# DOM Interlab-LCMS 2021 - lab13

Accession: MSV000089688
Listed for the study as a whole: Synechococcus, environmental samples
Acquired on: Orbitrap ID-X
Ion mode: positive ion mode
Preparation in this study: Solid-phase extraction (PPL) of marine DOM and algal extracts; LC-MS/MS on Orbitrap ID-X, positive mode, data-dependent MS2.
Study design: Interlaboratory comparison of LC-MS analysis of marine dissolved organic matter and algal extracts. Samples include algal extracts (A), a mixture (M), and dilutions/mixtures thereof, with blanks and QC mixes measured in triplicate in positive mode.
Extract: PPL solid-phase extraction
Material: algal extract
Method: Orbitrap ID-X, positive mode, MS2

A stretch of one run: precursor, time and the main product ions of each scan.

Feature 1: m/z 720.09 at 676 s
Mass,RelativeIntensity
95.18,0.082
108.11,0.061
128.97,0.060
173.54,0.644
173.55,0.130
179.29,0.072
196.33,0.072
228.39,0.106
259.41,0.063
271.42,0.097
313.59,0.311
484.88,0.113
505.86,0.082
523.85,0.102
557.89,0.093
558.99,1.000
720.10,0.690
720.20,0.073

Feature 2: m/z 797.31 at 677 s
Mass,RelativeIntensity
173.53,0.034
173.54,0.244
173.55,0.106
288.48,0.048
309.21,0.034
313.58,0.057
322.52,0.104
523.51,0.033
559.56,0.035
575.21,0.038
617.07,0.227
618.07,0.114
635.10,0.130
636.10,0.065
690.70,0.036
779.28,0.096
780.29,0.064
797.31,1.000

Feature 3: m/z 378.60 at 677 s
Mass,RelativeIntensity
69.10,0.011
69.14,0.020
83.17,0.026
95.18,0.030
100.21,0.228
173.54,0.111
196.40,0.294
210.43,0.403
232.31,0.043
245.36,0.059
250.33,0.043
285.43,0.077
301.48,0.081
329.50,0.064
347.53,0.128
348.53,0.027
361.56,0.024
378.75,1.000

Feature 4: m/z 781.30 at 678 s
Mass,RelativeIntensity
86.81,0.014
86.81,0.016
86.92,0.014
173.54,0.028
290.50,0.182
291.50,0.039
308.53,0.085
309.53,0.021
311.57,0.134
312.57,0.029
364.61,0.043
365.61,0.012
382.64,0.103
383.64,0.023
601.06,0.011
619.09,0.846
620.09,0.487
781.30,1.000

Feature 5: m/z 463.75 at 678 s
Mass,RelativeIntensity
69.10,0.311
70.11,0.071
81.15,0.045
109.21,0.043
121.22,0.025
123.24,0.035
135.25,0.025
153.19,1.000
154.20,0.041
155.22,0.050
156.23,0.038
173.54,0.148
279.51,0.123
311.57,0.029
431.69,0.151
432.70,0.039
463.70,0.028
463.75,0.297

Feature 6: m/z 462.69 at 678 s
Mass,RelativeIntensity
67.12,0.020
69.10,1.000
70.11,0.041
95.18,0.023
107.19,0.019
109.21,0.029
146.85,0.020
153.19,0.399
155.22,0.337
156.23,0.027
241.35,0.021
279.51,0.051
311.57,0.017
431.69,0.072
462.75,0.016
462.78,0.029
462.82,0.032
462.86,0.016

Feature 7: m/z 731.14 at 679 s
Mass,RelativeIntensity
97.20,0.110
125.22,0.120
137.18,0.126
173.54,0.260
189.30,0.219
227.35,0.550
235.44,0.103
245.38,0.775
246.39,0.100
345.56,0.093
363.59,0.715
364.60,0.143
479.81,0.118
515.83,0.247
516.83,0.098
533.85,1.000
534.86,0.422
731.24,0.345

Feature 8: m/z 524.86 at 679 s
Mass,RelativeIntensity
71.12,0.017
79.18,0.017
89.51,0.017
95.18,0.019
129.18,0.131
130.61,0.018
173.54,0.124
211.22,0.018
217.41,0.038
225.44,0.142
226.45,0.033
253.47,0.128
254.47,0.036
327.58,1.000
328.58,0.321
353.62,0.044
379.17,0.017
394.83,0.017

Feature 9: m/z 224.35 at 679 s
Mass,RelativeIntensity
57.00,0.082
58.12,0.041
73.01,0.057
79.13,0.063
91.04,0.040
91.14,0.040
93.16,0.266
98.07,0.086
114.08,1.000
121.18,0.087
132.11,0.146
142.10,0.502
155.14,0.195
156.13,0.044
160.13,0.209
165.22,0.182
183.17,0.146
224.35,0.415

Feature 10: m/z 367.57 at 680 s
Mass,RelativeIntensity
81.15,0.034
83.17,0.025
95.18,0.037
113.21,0.031
127.24,0.078
173.54,0.053
173.55,0.031
251.30,0.015
282.52,0.024
293.57,0.369
327.40,0.057
335.64,0.015
367.57,1.000
367.61,0.169
367.65,0.042
367.70,0.279
367.72,0.021
367.73,0.017

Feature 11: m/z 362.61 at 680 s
Mass,RelativeIntensity
83.17,0.078
97.20,0.354
107.19,0.125
125.22,0.581
135.21,0.101
153.24,0.142
157.28,0.097
171.27,0.097
173.54,0.075
185.30,0.196
189.30,0.151
203.33,1.000
204.33,0.106
321.49,0.052
345.57,0.154
346.58,0.059
362.66,0.128
362.70,0.067

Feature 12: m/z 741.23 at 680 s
Mass,RelativeIntensity
137.18,0.034
173.54,0.116
248.41,0.255
249.42,0.031
266.44,0.107
279.41,0.023
313.59,0.222
314.59,0.072
322.52,0.036
337.76,0.023
340.55,0.130
473.67,0.041
509.78,0.039
510.01,0.026
579.02,0.893
580.02,0.461
580.07,0.032
741.23,1.000

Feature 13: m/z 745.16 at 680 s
Mass,RelativeIntensity
125.22,0.189
137.18,0.221
146.85,0.182
146.85,0.140
171.27,0.136
189.30,0.257
227.35,0.972
228.36,0.632
245.38,0.852
246.39,0.385
313.59,0.762
314.59,0.654
396.01,0.148
483.85,0.377
484.85,1.000
485.86,0.296
549.89,0.325
584.05,0.246

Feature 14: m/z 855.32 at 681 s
Mass,RelativeIntensity
95.18,0.056
173.54,0.246
173.55,0.316
179.58,0.047
225.44,0.067
227.35,0.087
245.38,0.113
253.47,0.052
261.39,0.230
311.57,0.341
312.57,0.091
313.58,0.076
420.63,0.048
478.57,0.047
496.83,0.094
497.84,1.000
523.90,0.057
596.30,0.048

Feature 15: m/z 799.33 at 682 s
Mass,RelativeIntensity
146.85,0.070
146.85,0.086
173.54,0.086
237.60,0.074
288.48,0.135
297.61,0.074
306.51,0.162
313.58,0.285
354.38,0.082
380.62,0.103
495.68,0.085
619.09,0.408
620.09,0.211
637.11,0.606
638.12,0.495
781.30,0.127
782.31,0.147
799.33,1.000

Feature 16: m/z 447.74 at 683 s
Mass,RelativeIntensity
109.21,0.073
125.22,0.072
135.21,0.038
137.18,1.000
138.19,0.037
147.26,0.036
173.54,0.327
203.33,0.040
227.35,0.036
245.38,0.042
259.41,0.297
367.95,0.035
413.66,0.099
415.68,0.200
416.69,0.062
447.68,0.060
447.74,0.385
447.80,0.053

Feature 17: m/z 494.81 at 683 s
Mass,RelativeIntensity
84.70,0.035
86.18,0.094
86.85,0.035
104.21,0.614
105.22,0.040
109.21,0.032
115.90,0.033
173.54,0.421
184.26,1.000
185.26,0.048
186.25,0.035
187.37,0.035
289.50,0.038
289.95,0.035
324.44,0.032
476.79,0.139
477.79,0.038
494.81,0.605

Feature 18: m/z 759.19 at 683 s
Mass,RelativeIntensity
125.22,0.120
152.21,0.174
173.54,0.395
189.30,0.094
203.33,0.131
227.35,0.156
245.38,0.094
259.41,0.537
313.58,1.000
314.59,0.210
327.58,0.095
462.77,0.075
497.84,0.153
497.88,0.506
498.84,0.076
498.88,0.207
539.82,0.093
759.29,0.574

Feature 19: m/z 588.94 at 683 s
Mass,RelativeIntensity
81.15,0.082
95.18,0.132
109.21,0.129
123.24,0.130
133.23,0.105
146.85,0.084
245.47,0.369
263.50,0.485
264.50,0.149
327.58,0.618
328.58,0.092
337.61,0.121
355.64,0.208
373.62,0.135
391.65,1.000
392.65,0.213
553.82,0.172
554.82,0.100

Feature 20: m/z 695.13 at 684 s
Mass,RelativeIntensity
97.20,0.065
125.22,0.117
173.54,0.121
173.55,0.078
189.30,0.161
204.29,0.063
227.35,0.411
245.38,0.510
271.50,0.233
309.55,0.144
327.58,0.424
328.58,0.122
479.81,0.146
480.82,0.068
495.76,0.080
497.84,1.000
498.84,0.334
664.11,0.081

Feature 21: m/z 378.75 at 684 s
Mass,RelativeIntensity
69.14,0.024
72.15,0.069
81.15,0.028
83.17,0.026
86.18,0.305
95.18,0.037
100.21,0.227
109.21,0.028
173.54,0.079
196.40,0.377
197.40,0.037
210.39,0.040
210.43,0.099
232.31,0.026
250.33,0.037
378.64,0.037
378.75,1.000
378.78,0.009

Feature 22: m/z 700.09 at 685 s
Mass,RelativeIntensity
146.71,0.032
146.85,0.055
146.86,0.046
152.41,0.032
173.54,0.046
187.02,0.035
288.00,0.034
309.55,0.032
411.57,0.040
465.25,0.034
488.52,0.035
503.81,0.032
511.80,0.125
512.80,0.042
571.85,0.035
596.70,0.031
700.09,1.000
700.19,0.041

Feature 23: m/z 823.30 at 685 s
Mass,RelativeIntensity
107.19,0.044
125.22,0.043
142.26,0.035
153.24,0.041
170.29,0.569
171.29,0.063
173.54,0.102
173.55,0.051
188.31,0.037
189.30,0.044
244.40,0.208
245.40,0.049
311.57,0.391
312.57,0.121
480.85,1.000
481.85,0.550
498.87,0.042
823.35,0.041

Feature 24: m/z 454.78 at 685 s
Mass,RelativeIntensity
75.12,0.013
86.18,0.079
89.15,0.021
104.21,1.000
105.21,0.037
125.12,0.041
133.22,0.016
173.54,0.034
173.55,0.026
184.26,0.195
239.39,0.035
419.69,0.012
454.70,0.018
454.78,0.589

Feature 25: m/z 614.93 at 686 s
Mass,RelativeIntensity
81.15,0.064
89.15,0.048
95.18,0.086
109.21,0.115
123.24,0.094
127.24,0.073
133.22,0.052
153.28,0.060
169.29,0.238
173.54,0.235
279.51,0.330
297.54,0.048
353.62,1.000
354.62,0.300
415.67,0.047
579.86,0.806
579.91,0.050
580.86,0.267

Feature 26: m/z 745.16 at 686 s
Mass,RelativeIntensity
97.20,0.133
125.22,0.201
171.27,0.086
189.30,0.388
227.35,1.000
228.36,0.135
239.47,0.055
245.38,0.920
246.39,0.132
313.58,0.994
314.59,0.243
453.59,0.111
471.62,0.061
483.85,0.895
484.85,0.384
539.82,0.092
692.06,0.086
745.27,0.103

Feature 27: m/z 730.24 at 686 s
Mass,RelativeIntensity
137.18,0.683
137.19,0.043
173.53,0.058
173.54,0.255
189.30,0.047
227.35,0.142
245.38,0.146
363.59,0.098
387.62,0.067
415.68,0.105
419.68,0.164
420.69,0.044
447.74,0.110
515.83,0.072
532.84,0.046
533.85,0.183
730.13,0.058
730.24,1.000

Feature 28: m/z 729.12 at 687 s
Mass,RelativeIntensity
137.18,1.000
173.55,0.423
189.30,0.094
227.35,0.265
245.38,0.213
251.45,0.088
313.58,0.071
361.57,0.079
387.62,0.188
415.68,0.204
419.68,0.403
447.74,0.377
531.84,0.334
532.84,0.134
539.93,0.263
540.93,0.077
566.99,0.080
729.11,0.087

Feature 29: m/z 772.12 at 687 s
Mass,RelativeIntensity
170.37,0.070
173.54,0.401
173.55,0.406
239.33,0.086
243.85,0.076
245.01,0.081
271.25,0.077
313.58,0.180
329.35,0.084
437.55,0.078
485.54,0.080
562.61,0.085
583.83,0.281
584.84,0.101
735.17,0.080
772.12,1.000
772.20,0.181
772.30,0.158

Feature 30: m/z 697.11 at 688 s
Mass,RelativeIntensity
81.15,0.323
85.11,0.168
95.18,0.284
109.21,0.221
121.22,0.185
163.22,0.170
173.54,0.412
245.38,0.201
245.47,0.499
246.48,0.763
263.50,1.000
264.50,0.984
337.61,0.400
338.61,0.538
355.64,0.315
356.64,0.405
482.84,0.217
535.95,0.297

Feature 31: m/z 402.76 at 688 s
Mass,RelativeIntensity
69.14,0.027
81.15,0.021
83.17,0.027
95.18,0.022
109.21,0.032
111.23,0.016
124.16,0.101
173.54,0.073
173.55,0.063
283.54,1.000
284.55,0.146
361.59,0.036
367.61,0.027
384.74,0.078
385.75,0.025
402.70,0.080
402.73,0.063
402.76,0.360

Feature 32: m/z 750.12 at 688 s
Mass,RelativeIntensity
146.85,0.018
211.30,0.141
212.31,0.022
267.38,0.022
283.43,0.019
285.41,0.068
313.58,0.030
327.58,0.037
353.62,0.029
493.62,0.028
505.85,0.027
511.65,0.023
523.88,1.000
524.88,0.401
553.92,0.052
732.09,0.025
750.12,0.320
750.24,0.021

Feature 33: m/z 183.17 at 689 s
Mass,RelativeIntensity
57.00,0.191
59.99,0.336
73.01,0.085
98.07,0.095
101.06,0.374
114.08,0.787
117.73,0.049
119.09,1.000
123.20,0.052
129.09,0.057
132.11,0.120
141.13,0.049
142.10,0.200
142.12,0.767
155.14,0.153
160.13,0.060
173.54,0.113
183.37,0.151

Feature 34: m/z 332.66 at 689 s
Mass,RelativeIntensity
81.15,0.027
84.95,0.019
91.14,0.356
119.20,0.023
121.22,0.024
140.12,0.019
149.21,0.039
165.22,0.323
173.54,0.094
205.36,0.023
206.37,0.019
222.30,0.022
237.42,0.029
240.51,0.233
251.30,0.028
291.48,0.044
332.59,0.038
332.66,1.000

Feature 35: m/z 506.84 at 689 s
Mass,RelativeIntensity
81.15,0.167
95.18,0.285
109.21,0.148
121.22,0.110
123.24,0.121
133.23,0.119
135.25,0.159
151.30,0.099
173.54,0.275
195.20,0.083
217.41,0.866
218.41,0.202
235.44,1.000
236.44,0.226
309.55,0.258
327.58,0.266
328.58,0.093
506.78,0.052

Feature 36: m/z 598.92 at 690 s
Mass,RelativeIntensity
81.15,0.212
95.18,0.152
109.21,0.174
121.22,0.123
123.24,0.119
149.28,0.119
161.29,0.088
173.54,0.364
173.55,0.125
245.47,0.514
246.47,0.132
263.50,1.000
264.50,0.267
337.61,0.280
338.61,0.108
355.64,0.224
427.68,0.116
563.85,0.121

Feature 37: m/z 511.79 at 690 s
Mass,RelativeIntensity
89.15,0.088
93.16,0.026
109.21,0.030
124.88,0.030
133.22,0.090
173.54,0.071
173.55,0.100
173.56,0.026
216.05,0.028
224.24,0.031
260.24,0.028
277.28,0.025
283.46,0.132
327.53,0.100
330.84,0.030
511.76,0.031
511.79,1.000
511.86,0.035

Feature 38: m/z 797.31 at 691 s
Mass,RelativeIntensity
142.19,0.090
173.54,0.619
179.28,0.090
225.33,0.101
297.11,0.096
299.45,0.699
311.57,0.113
313.58,1.000
365.03,0.097
439.78,0.167
480.41,0.101
528.67,0.092
537.91,0.698
619.09,0.222
635.09,0.144
636.10,0.555
637.11,0.625
781.30,0.167

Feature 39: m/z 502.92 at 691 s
Mass,RelativeIntensity
79.78,0.054
96.81,0.054
109.21,0.093
173.54,0.260
173.55,0.111
192.37,0.227
221.32,0.105
223.35,0.051
248.35,0.062
296.36,0.059
313.58,0.096
359.41,0.051
418.37,0.056
502.78,0.089
502.82,0.108
502.88,0.055
502.92,1.000
502.96,0.110

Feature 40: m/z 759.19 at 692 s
Mass,RelativeIntensity
97.20,0.055
125.22,0.119
173.55,0.050
189.30,0.098
203.33,0.166
227.35,0.161
245.38,0.056
259.41,0.636
260.42,0.097
313.58,1.000
314.59,0.236
483.85,0.041
485.65,0.047
497.84,0.056
497.88,0.666
498.88,0.289
539.82,0.078
759.29,0.086

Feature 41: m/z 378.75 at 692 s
Mass,RelativeIntensity
69.14,0.034
72.15,0.816
73.16,0.029
81.15,0.047
83.17,0.020
86.18,0.022
95.18,0.044
100.21,0.172
109.21,0.026
151.25,0.033
173.54,0.054
210.39,0.024
210.43,0.023
232.31,0.068
250.33,0.059
338.68,0.018
378.64,0.041
378.75,1.000

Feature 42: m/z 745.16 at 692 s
Mass,RelativeIntensity
95.18,0.061
97.20,0.135
125.22,0.187
171.27,0.064
189.30,0.359
227.35,1.000
228.36,0.130
245.38,0.906
246.39,0.141
313.58,0.956
314.59,0.245
453.59,0.104
471.62,0.070
483.85,0.912
484.85,0.373
539.82,0.094
692.06,0.093
745.27,0.071

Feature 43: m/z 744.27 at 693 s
Mass,RelativeIntensity
95.18,0.036
97.20,0.092
109.21,0.037
125.22,0.127
137.18,0.041
171.27,0.148
189.30,0.191
227.35,0.864
239.47,0.041
245.38,0.854
313.58,0.932
453.59,0.114
471.62,0.068
483.85,1.000
539.82,0.103
692.06,0.118
710.09,0.053
744.27,0.056

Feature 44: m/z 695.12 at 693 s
Mass,RelativeIntensity
81.15,0.061
97.20,0.072
125.22,0.073
173.55,0.284
189.30,0.148
217.41,0.053
227.35,0.578
228.36,0.072
235.44,0.070
245.38,0.440
246.39,0.066
253.47,0.057
309.55,0.076
327.58,0.292
328.58,0.100
479.81,0.058
497.84,1.000
498.85,0.352

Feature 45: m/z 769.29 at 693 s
Mass,RelativeIntensity
162.21,0.034
173.53,0.042
173.54,0.272
173.55,0.053
173.56,0.041
276.47,0.163
294.50,0.070
313.58,0.126
314.59,0.065
368.61,0.090
511.79,0.038
513.95,0.036
590.07,0.037
607.08,0.814
608.08,0.362
619.67,0.036
769.20,0.053
769.29,1.000

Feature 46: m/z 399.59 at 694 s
Mass,RelativeIntensity
81.15,0.050
95.18,0.046
114.04,0.039
118.13,0.038
122.22,0.040
123.24,0.043
173.54,0.351
173.55,0.064
182.66,0.039
186.31,0.039
235.36,0.053
283.54,0.069
363.57,0.172
378.17,0.040
399.59,1.000
399.62,0.078
399.65,0.052
399.70,0.078

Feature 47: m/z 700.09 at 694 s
Mass,RelativeIntensity
84.15,0.035
104.84,0.032
111.78,0.030
137.18,0.035
146.85,0.048
146.85,0.054
158.77,0.032
165.63,0.030
173.54,0.053
291.09,0.032
363.59,0.066
374.90,0.032
429.60,0.079
511.80,0.130
512.80,0.062
700.09,1.000

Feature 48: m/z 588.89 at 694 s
Mass,RelativeIntensity
81.15,0.046
95.18,0.062
97.20,0.027
109.21,0.044
123.24,0.036
135.25,0.037
137.23,0.028
173.54,0.055
173.55,0.106
207.42,0.044
217.41,0.105
235.44,0.216
236.44,0.041
253.47,0.070
327.58,1.000
328.58,0.307
553.82,0.179
554.82,0.064

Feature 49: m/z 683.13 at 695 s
Mass,RelativeIntensity
109.21,0.040
137.18,0.516
162.29,0.057
173.54,0.347
190.31,0.453
208.34,0.098
282.45,0.173
313.58,0.346
314.59,0.076
387.62,0.077
405.65,0.042
415.72,0.185
520.92,1.000
521.92,0.455
666.12,0.044
683.06,0.144
683.13,0.783
683.19,0.057

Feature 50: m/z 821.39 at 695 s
Mass,RelativeIntensity
109.21,0.082
142.26,0.082
196.33,0.113
229.37,0.249
267.42,0.089
313.58,0.641
314.59,0.136
467.84,0.212
468.84,0.151
505.89,0.077
606.08,0.113
607.09,0.106
659.18,0.139
660.19,0.140
769.30,0.094
803.37,0.196
804.37,0.193
821.40,1.000

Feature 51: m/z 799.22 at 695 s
Mass,RelativeIntensity
133.23,0.100
161.26,0.057
173.54,0.476
179.28,0.072
203.33,0.067
225.33,0.159
299.45,0.811
300.45,0.170
311.57,0.120
313.58,1.000
314.59,0.273
439.78,0.149
537.91,0.598
538.92,0.547
622.20,0.058
637.11,0.128
753.46,0.060
799.34,0.271

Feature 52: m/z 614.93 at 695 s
Mass,RelativeIntensity
89.15,0.074
95.18,0.080
109.21,0.098
133.22,0.142
141.27,0.105
169.33,0.079
173.55,0.177
183.32,0.371
229.37,0.066
251.49,0.201
279.51,0.206
297.54,0.082
353.62,1.000
354.62,0.169
415.67,0.121
579.86,0.793
580.86,0.289
615.09,0.080

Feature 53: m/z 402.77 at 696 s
Mass,RelativeIntensity
95.18,0.058
107.19,0.035
109.21,0.039
122.22,0.887
123.22,0.030
125.23,0.044
127.24,0.049
136.25,0.036
173.54,0.069
173.54,0.264
173.55,0.035
283.54,0.177
299.57,0.031
367.61,0.042
402.59,0.043
402.70,0.082
402.74,0.127
402.77,1.000

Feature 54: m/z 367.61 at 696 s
Mass,RelativeIntensity
61.26,0.018
78.40,0.020
85.14,0.019
86.15,0.021
101.16,0.040
107.19,0.036
109.21,0.030
130.03,0.018
137.23,0.021
152.30,0.018
173.54,0.029
173.55,0.058
219.21,0.020
247.52,0.019
327.40,0.119
367.57,0.063
367.61,1.000
367.73,0.021

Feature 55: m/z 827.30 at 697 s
Mass,RelativeIntensity
95.18,0.026
111.19,0.068
135.25,0.026
157.24,0.067
173.54,0.079
175.27,0.236
213.32,0.576
214.33,0.110
231.35,0.712
232.36,0.091
237.46,0.043
311.57,1.000
312.57,0.373
313.58,0.029
467.80,0.991
468.80,0.613
666.17,0.069
827.39,0.063

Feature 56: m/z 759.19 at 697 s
Mass,RelativeIntensity
95.18,0.027
97.20,0.044
125.22,0.109
173.54,0.065
189.30,0.084
203.33,0.151
227.35,0.102
239.47,0.031
259.41,0.679
260.42,0.094
313.58,1.000
314.59,0.224
483.85,0.031
485.65,0.045
497.88,0.693
498.88,0.284
539.82,0.088
540.83,0.030

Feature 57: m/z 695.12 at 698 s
Mass,RelativeIntensity
111.50,0.063
121.22,0.066
149.28,0.072
173.54,1.000
227.35,0.225
245.38,0.680
245.47,0.097
246.39,0.067
263.50,0.143
271.49,0.070
311.57,0.181
327.58,0.313
368.89,0.058
429.60,0.289
481.83,0.192
482.84,0.105
499.85,0.074
509.78,0.686

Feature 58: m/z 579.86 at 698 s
Mass,RelativeIntensity
81.15,0.130
95.18,0.142
109.21,0.078
123.24,0.075
141.27,0.118
169.33,0.256
173.54,0.194
183.32,1.000
184.32,0.087
191.19,0.081
251.49,0.467
252.49,0.103
279.51,0.227
280.51,0.072
297.54,0.100
353.62,0.257
354.62,0.096
579.86,0.583

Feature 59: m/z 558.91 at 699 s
Mass,RelativeIntensity
109.21,0.024
114.20,0.024
133.22,0.024
173.54,0.163
176.26,0.052
202.26,0.031
217.31,0.065
218.35,0.081
220.29,0.120
234.36,0.047
262.36,0.022
262.38,1.000
263.38,0.174
279.37,0.069
280.37,0.090
558.87,0.023
558.91,0.873
558.96,0.027

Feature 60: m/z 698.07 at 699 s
Mass,RelativeIntensity
113.34,0.017
146.85,0.026
173.54,0.025
202.84,0.015
245.38,0.049
254.24,0.015
291.48,0.017
313.59,0.036
331.61,0.016
386.61,0.016
429.60,0.073
430.61,0.032
441.38,0.019
450.99,0.016
501.79,0.019
509.78,0.157
510.78,0.054
698.07,1.000
